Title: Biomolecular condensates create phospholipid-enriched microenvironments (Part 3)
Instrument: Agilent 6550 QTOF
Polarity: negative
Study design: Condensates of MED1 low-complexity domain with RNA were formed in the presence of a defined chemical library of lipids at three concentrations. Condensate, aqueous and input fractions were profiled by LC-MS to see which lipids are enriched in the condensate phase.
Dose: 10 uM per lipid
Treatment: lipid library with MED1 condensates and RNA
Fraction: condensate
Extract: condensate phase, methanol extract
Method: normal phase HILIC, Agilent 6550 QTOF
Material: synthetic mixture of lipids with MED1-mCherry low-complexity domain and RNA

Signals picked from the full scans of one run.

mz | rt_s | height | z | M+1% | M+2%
236.141 | 519 | 2.2e4 | - | - | -
153.056 | 519 | 1.9e4 | - | - | -
199.134 | 519 | 1.7e4 | - | - | -
195.139 | 519 | 1.7e4 | - | - | -
762.453 | 519 | 1.6e4 | - | - | -
116.072 | 519 | 1.4e4 | - | - | -
279.195 | 519 | 1.3e4 | - | - | -
157.088 | 519 | 1.2e4 | - | - | -
227.165 | 519 | 1.2e4 | - | - | -
393.267 | 519 | 1.2e4 | - | - | -
273.085 | 519 | 1.2e4 | - | - | -
213.150 | 519 | 1.1e4 | - | - | -
201.113 | 519 | 1.1e4 | - | - | -
265.108 | 519 | 1.0e4 | - | - | -
195.066 | 519 | 1.0e4 | - | - | -
694.461 | 519 | 9.4e3 | - | - | -
131.071 | 519 | 8.6e3 | - | - | -
237.148 | 519 | 8.3e3 | - | - | -
115.041 | 519 | 7.4e3 | - | - | -
253.108 | 519 | 6.5e3 | - | - | -
199.170 | 520 | 3.9e4 | - | - | -
251.107 | 520 | 3.5e4 | - | - | -
157.123 | 520 | 3.3e4 | - | - | -
143.108 | 520 | 2.7e4 | - | - | -
1077.193 | 520 | 2.0e4 | 2 | 126 | -
225.146 | 520 | 1.3e4 | - | - | -
209.154 | 520 | 1.1e4 | - | - | -
281.248 | 520 | 1.1e4 | - | - | -
1291.351 | 520 | 1.0e4 | - | - | -
325.311 | 520 | 9.7e3 | - | - | -
297.244 | 520 | 7.9e3 | - | - | -
368.210 | 520 | 7.4e3 | - | - | -
233.081 | 520 | 4.2e4 | - | - | -
205.160 | 520 | 1.4e4 | - | - | -
1388.414 | 520 | 8.9e3 | - | - | -
175.044 | 520 | 8.1e3 | - | - | -
235.161 | 520 | 7.8e3 | - | - | -
187.071 | 522 | 2.6e4 | - | - | -
441.248 | 522 | 2.0e4 | 2 | 42 | -
751.968 | 522 | 2.0e4 | 2 | 113 | -
